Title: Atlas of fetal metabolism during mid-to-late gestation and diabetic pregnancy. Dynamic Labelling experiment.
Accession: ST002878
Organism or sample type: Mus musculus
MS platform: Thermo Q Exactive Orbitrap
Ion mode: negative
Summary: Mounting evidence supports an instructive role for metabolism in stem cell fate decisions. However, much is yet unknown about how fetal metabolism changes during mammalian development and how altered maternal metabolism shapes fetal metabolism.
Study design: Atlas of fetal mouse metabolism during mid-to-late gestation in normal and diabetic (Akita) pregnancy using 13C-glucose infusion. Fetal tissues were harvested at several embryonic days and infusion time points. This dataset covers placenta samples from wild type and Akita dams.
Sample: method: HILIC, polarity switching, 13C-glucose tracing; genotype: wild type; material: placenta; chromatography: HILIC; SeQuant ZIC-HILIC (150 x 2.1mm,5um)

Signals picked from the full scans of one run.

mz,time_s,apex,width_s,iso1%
197.0042,249,7.4e4,19,-
126.0181,249,7.2e4,26,-
283.1627,249,5.5e4,19,-
281.0533,249,5.1e4,23,-
404.1291,249,4.7e4,16,-
91.0385,249,4.6e4,22,-
136.0266,249,4.1e4,22,-
172.9855,249,3.4e4,19,-
139.0496,249,2.5e4,32,-
208.0188,249,2.5e4,26,-
318.0806,249,2.3e4,16,-
299.1222,249,2.1e4,23,-
283.0506,249,1.9e4,16,-
248.0788,249,1.8e4,29,-
278.9501,249,1.7e4,13,-
153.0288,249,1.6e4,23,-
262.1436,249,1.4e4,26,-
168.0261,252,9.3e4,22,-
249.0061,252,7.0e4,13,-
313.1368,252,5.8e4,16,-
142.9904,252,4.2e4,13,-
127.0496,252,4.0e4,81,-
406.1451,252,3.3e4,13,-
218.0188,252,3.2e4,20,-
343.1107,252,3.2e4,13,-
182.0113,252,3.1e4,13,-
229.0579,252,3.1e4,16,-
137.0226,252,2.7e4,19,-
329.0952,252,2.7e4,13,-
132.9218,252,2.4e4,45,-
133.0502,252,1.8e4,102,-
131.0439,252,1.6e4,32,-
138.0543,252,1.5e4,38,-
177.0904,252,1.5e4,45,-
183.1010,252,1.0e4,26,-
144.0438,256,1.8e5,19,-
207.0760,256,1.2e5,16,-
104.0338,256,6.1e4,26,-
82.0283,256,4.0e4,32,-
176.0007,256,3.4e4,16,-
219.0971,256,3.4e4,29,-
437.0723,256,3.1e4,35,-
176.0702,256,3.1e4,26,-
418.1813,256,2.7e4,60,-
166.0451,256,2.5e4,22,-
130.0697,256,2.4e4,28,-
417.1780,256,2.1e4,29,-
253.1181,256,1.8e4,13,-
97.0278,256,1.7e4,39,-
315.0795,256,1.5e4,13,-
156.9504,256,1.4e4,38,-
142.0494,256,1.3e4,42,-
72.0076,256,1.3e4,25,-
125.0956,256,1.3e4,42,-
204.0031,256,1.2e4,16,-
169.0601,256,1.2e4,26,-
74.0232,259,2.0e5,29,-
130.0907,259,1.9e5,28,-
98.0232,259,1.4e5,32,-
158.0806,259,9.8e4,34,-
122.9741,259,6.7e4,59,-
84.0440,259,4.8e4,29,-
106.9793,259,4.7e4,16,-
170.0778,259,4.3e4,26,-
174.0154,259,4.0e4,16,-
366.1024,259,3.5e4,38,-
229.0470,259,3.4e4,19,-
283.0671,259,3.2e4,16,-
113.0593,259,3.0e4,82,-
225.0536,259,2.9e4,25,-
208.9843,259,2.8e4,29,-
455.0823,259,2.1e4,45,-
70.0283,259,1.8e4,19,-
250.0558,259,1.8e4,22,-
296.2581,259,1.5e4,88,-
328.1538,259,1.2e4,45,-
136.9413,259,1.2e4,44,-
126.0546,259,1.2e4,45,-
205.1583,259,1.1e4,39,-
203.0659,262,1.8e5,28,14
337.0427,262,1.7e5,34,16
113.0229,262,8.6e4,25,-
205.0079,262,7.6e4,22,-
246.9799,262,4.1e4,16,-
204.9691,262,3.7e4,19,-
324.1647,262,3.6e4,28,-
117.0537,262,3.2e4,88,-
288.9906,262,2.8e4,13,-
404.1655,262,2.4e4,44,-
253.0373,262,1.9e4,22,-
185.0553,262,1.9e4,32,-
220.8858,262,1.6e4,32,-
186.9972,262,1.5e4,16,-
134.8930,262,1.5e4,39,-
185.0205,265,1.9e5,28,-
182.0555,265,9.7e4,31,-
161.0438,265,9.7e4,28,-
221.0652,265,8.6e4,28,-
183.0258,265,7.9e4,31,-
137.0341,265,6.2e4,31,-
103.0133,265,4.6e4,15,-
359.1228,265,4.4e4,28,36
270.1006,265,4.1e4,28,-
180.0987,265,3.7e4,31,-
130.1018,265,3.2e4,31,-
206.0758,265,2.8e4,25,-
123.0049,265,2.6e4,19,-
159.0282,265,2.5e4,22,-
213.1845,265,2.5e4,140,-
199.0961,265,2.2e4,98,-
104.9942,265,2.1e4,12,-
182.9871,265,1.8e4,32,-
132.8663,265,1.6e4,54,-
227.0160,265,1.5e4,12,-
269.1019,265,1.5e4,42,-
118.0030,265,1.2e4,42,-
75.0072,268,2.1e5,18,-
294.9920,268,1.4e5,18,-
224.0888,268,9.3e4,31,-
286.0895,268,7.6e4,34,-
393.0827,268,6.2e4,12,-
141.0151,268,3.7e4,31,-
293.9959,268,3.5e4,16,-
256.0925,268,2.4e4,25,-
158.0442,268,2.3e4,25,-
155.1061,268,2.0e4,105,-
145.0014,268,2.0e4,25,-
262.0271,268,1.8e4,12,-
226.0957,268,1.5e4,12,-
289.0542,271,2.1e5,24,12
342.1210,271,1.4e5,15,-
99.0072,271,1.4e5,25,-
142.9945,271,1.3e5,34,-
188.0345,271,1.1e5,18,-
180.0320,271,5.5e4,22,-
148.0480,271,4.6e4,15,-
350.1074,271,3.9e4,37,-
305.0279,271,3.0e4,30,-
339.1982,271,2.9e4,114,-
340.1294,271,2.9e4,12,-
492.1688,271,2.7e4,18,-
167.0521,271,2.6e4,143,-
253.0850,271,2.2e4,115,-
351.0541,271,2.2e4,18,-
164.0370,271,2.1e4,15,-
185.0053,271,2.0e4,12,-
230.1021,271,1.5e4,28,-
155.0445,274,2.2e5,31,-
100.0388,274,1.9e5,19,-
322.0585,274,1.8e5,12,-
113.0341,274,1.3e5,21,-
199.0362,274,8.6e4,34,-
157.0238,274,6.9e4,21,-
143.0333,274,6.6e4,49,-
265.1214,274,5.7e4,12,-
249.0536,274,3.1e4,43,-
176.0371,274,2.3e4,12,-
316.0649,274,2.2e4,18,-
215.0658,274,2.1e4,44,-
240.1421,274,2.1e4,102,-
78.9654,274,1.6e4,108,-
259.1287,277,2.0e5,37,10
406.1323,277,1.7e5,24,15
301.1189,277,1.3e5,12,-
270.0824,277,1.0e5,27,30
116.0656,277,9.8e4,12,-
116.0749,277,9.3e4,24,-
268.0693,277,8.4e4,24,-
348.0895,277,6.9e4,28,-
470.1868,277,6.0e4,18,-
281.0877,277,5.7e4,21,-
307.1036,277,5.2e4,21,-
220.1175,277,4.3e4,37,-
178.0529,277,4.1e4,31,-
173.0247,277,3.0e4,24,-
225.0979,277,2.7e4,25,-
96.0075,277,2.6e4,134,-
586.3075,277,2.3e4,18,-
107.0428,277,2.0e4,57,-
82.0395,277,1.9e4,99,-
144.1094,277,1.7e4,60,-
95.0236,277,1.6e4,57,-
97.0279,277,1.5e4,50,-
158.1170,280,1.6e5,31,12
187.0834,280,1.6e5,46,11
304.1025,280,1.5e5,12,-
116.0661,280,1.1e5,27,-
615.3428,280,1.0e5,21,31
381.1860,280,9.5e4,18,-
192.0320,280,9.4e4,40,-
498.2646,280,8.7e4,18,-
732.4220,280,7.4e4,15,35
293.1131,280,6.7e4,37,-
584.3004,280,6.5e4,18,-
247.1649,280,5.8e4,12,-
267.0873,280,4.5e4,12,-
496.2098,280,4.2e4,21,-
294.1542,280,3.8e4,12,-
272.0889,280,3.7e4,27,-
217.0146,280,3.6e4,21,-
165.0753,280,3.4e4,18,-
171.0395,280,2.4e4,34,-
364.0637,280,2.3e4,24,-
176.0913,280,2.2e4,21,-
501.2289,280,2.2e4,12,-
116.0778,280,2.0e4,41,-
816.4037,280,2.0e4,15,-
582.2464,280,2.0e4,15,-
933.4818,280,2.0e4,12,-
520.2460,280,1.9e4,12,-
587.2651,280,1.9e4,12,-
467.2225,280,1.7e4,18,-
138.9996,280,1.6e4,24,-
221.0803,280,1.5e4,34,-
171.0759,283,1.6e5,21,-
384.1506,283,1.1e5,21,20
142.0646,283,1.1e5,18,-
159.0911,283,8.4e4,15,-
849.5002,283,6.7e4,18,43
406.1962,283,6.6e4,15,-
302.1860,283,5.8e4,15,-
966.5786,283,5.2e4,18,50
419.0619,283,4.8e4,21,-
422.1062,283,3.9e4,21,-
209.0652,283,3.5e4,24,-
437.2386,283,3.4e4,15,-
182.0477,283,3.3e4,15,-
265.0558,283,3.2e4,15,-
200.1025,283,3.2e4,24,-
190.0706,283,3.2e4,40,-
414.1686,283,3.0e4,15,-
699.3245,283,2.9e4,15,-
217.0966,283,2.8e4,12,-
130.0647,283,2.3e4,12,-
174.0756,283,2.2e4,24,-
215.0910,283,2.0e4,69,-
265.0769,283,2.0e4,24,-
188.0913,283,1.9e4,79,-
307.1650,283,1.8e4,78,-
297.2421,283,1.6e4,99,-
155.0697,283,1.5e4,88,-
241.0371,287,1.8e5,18,21
81.0443,287,1.5e5,18,-
646.3848,287,1.3e5,21,31
293.1746,287,1.3e5,91,21
325.1124,287,1.0e5,27,-
125.0340,287,9.3e4,21,-
198.9903,287,9.1e4,28,-
86.0232,287,8.8e4,33,-
171.0646,287,8.6e4,36,-
134.0806,287,8.4e4,27,-
847.4458,287,8.2e4,24,32
730.3670,287,8.0e4,24,39
128.0701,287,7.4e4,33,-
181.0351,287,7.1e4,21,-
203.0892,287,6.8e4,18,-
141.0653,287,6.6e4,15,-
157.0966,287,6.3e4,27,-
997.6208,287,5.7e4,18,-
551.2881,287,5.7e4,24,-
267.0335,287,5.7e4,27,-
127.0748,287,5.4e4,36,-
156.0622,287,5.3e4,24,-
204.0784,287,5.2e4,12,-
124.0058,287,4.9e4,27,-
262.0532,287,4.4e4,24,-
189.0753,287,4.4e4,33,-
93.0161,287,4.4e4,143,-
116.0762,287,4.3e4,21,-
187.0960,287,4.1e4,98,-
166.0601,287,3.4e4,128,-
212.0580,287,3.2e4,21,-
157.0754,287,3.0e4,15,-
186.0544,287,2.9e4,15,-
152.0337,287,2.9e4,140,-
162.0756,287,2.7e4,21,-
246.1082,287,2.7e4,25,-
312.0900,287,2.6e4,27,-
279.0974,287,2.5e4,24,-
158.0595,287,2.5e4,12,-
236.1040,287,2.4e4,76,-
195.0495,287,2.2e4,37,-
227.0912,287,2.2e4,56,-
242.1135,287,1.7e4,15,-
111.0548,287,1.7e4,69,-
277.1829,287,1.6e4,108,-
291.1986,287,1.6e4,78,-
184.0600,287,1.5e4,79,-
170.0937,287,1.4e4,21,-
160.9477,290,1.9e5,27,-
763.4637,290,1.7e5,21,41
880.5422,290,1.6e5,21,45
175.0708,290,1.6e5,21,-
529.3062,290,1.5e5,21,24
116.0667,290,1.4e5,12,-
160.0599,290,1.4e5,30,-
253.0180,290,1.3e5,21,-
295.1495,290,1.3e5,21,-
118.0493,290,1.1e5,31,-
434.2096,290,1.0e5,24,18
317.1313,290,8.8e4,24,-
613.2884,290,8.4e4,24,-
168.0399,290,7.9e4,18,-
443.1220,290,6.7e4,27,-
140.0701,290,6.2e4,82,-
216.0975,290,5.8e4,21,-
117.0672,290,5.8e4,27,-
284.0350,290,4.6e4,33,-
964.5238,290,4.3e4,21,43
512.1834,290,4.1e4,18,-
668.3666,290,3.9e4,24,-
863.4193,290,3.5e4,15,-
249.0456,290,3.5e4,30,-
84.0076,290,3.4e4,43,-
252.0215,290,3.3e4,15,-
518.1916,290,3.3e4,27,-
192.1013,290,3.2e4,31,-
127.0133,290,2.9e4,15,-
211.1073,290,2.9e4,36,-
170.0807,290,2.8e4,40,-
172.0962,290,2.8e4,18,-
187.0598,290,2.8e4,89,-
785.4446,290,2.7e4,15,-
200.0525,290,2.4e4,18,-
226.1071,290,2.4e4,99,-
752.3491,290,2.4e4,21,-
199.0598,290,2.3e4,124,-
221.1533,290,2.2e4,95,-
184.1074,290,2.1e4,34,-
116.0566,290,2.1e4,21,-
312.1707,290,2.1e4,128,-
196.0552,290,2.0e4,33,-
150.0214,290,2.0e4,15,-
213.0761,290,2.0e4,112,-
143.0446,290,2.0e4,33,-
96.9833,290,1.8e4,105,-
244.1177,290,1.8e4,18,-
185.1167,290,1.6e4,112,-
239.0583,290,1.4e4,102,-
262.1437,290,1.4e4,37,-
108.0187,292,1.6e5,18,-
145.0602,292,1.5e5,30,-
152.0215,292,1.4e5,18,-
433.1916,292,1.1e5,34,21
116.0742,292,9.8e4,24,-
357.1239,292,7.3e4,33,-
154.0605,292,5.3e4,28,-
401.1132,292,4.7e4,30,-
134.9714,292,4.4e4,33,-
222.0345,292,4.1e4,30,-
201.0865,292,4.0e4,28,-
629.2621,292,3.6e4,18,-
746.3407,292,3.4e4,18,-
635.2705,292,3.2e4,27,-
159.0647,292,2.8e4,137,-
150.0167,292,2.5e4,15,-
283.1319,292,2.5e4,24,-
319.1494,292,2.1e4,12,-
201.0754,292,1.9e4,134,-
215.0543,292,1.9e4,121,-
127.9710,292,1.7e4,27,-
177.0905,292,1.4e4,52,-
103.0385,295,1.2e5,34,-
205.0814,295,1.0e5,21,-
240.0451,295,7.8e4,37,-
300.0090,295,6.0e4,18,-
132.0286,295,5.8e4,35,-
108.0278,295,4.9e4,22,-
417.0873,295,4.7e4,21,-
373.0975,295,4.7e4,21,-
188.9805,295,4.1e4,22,-
256.0192,295,3.7e4,21,-
290.0868,295,3.6e4,31,-
306.0751,295,3.1e4,89,-
534.1656,295,2.4e4,24,-
238.0085,295,2.2e4,18,-
119.0333,298,1.2e5,22,-
343.1128,298,5.3e4,21,-
166.0587,298,2.7e4,105,-
156.0652,298,2.6e4,64,-
169.0798,298,2.2e4,26,-
150.0471,298,2.1e4,13,-
126.0544,298,1.8e4,36,-
100.0024,298,1.2e4,23,-
143.0333,302,4.0e4,27,-
302.0536,302,3.6e4,16,-
152.0006,302,3.4e4,38,-
241.0928,302,2.8e4,26,-
262.0273,302,2.7e4,13,-
166.0458,302,2.7e4,63,-
177.0388,302,2.5e4,22,-
175.0232,302,1.9e4,36,-
94.9759,302,1.6e4,43,-
122.0232,302,1.6e4,16,-
125.8986,302,1.4e4,30,-
124.9897,302,1.3e4,16,-
110.0595,305,1.5e5,26,-
176.0312,305,5.5e4,23,-
254.0327,305,5.5e4,23,-
154.9458,305,5.2e4,37,-
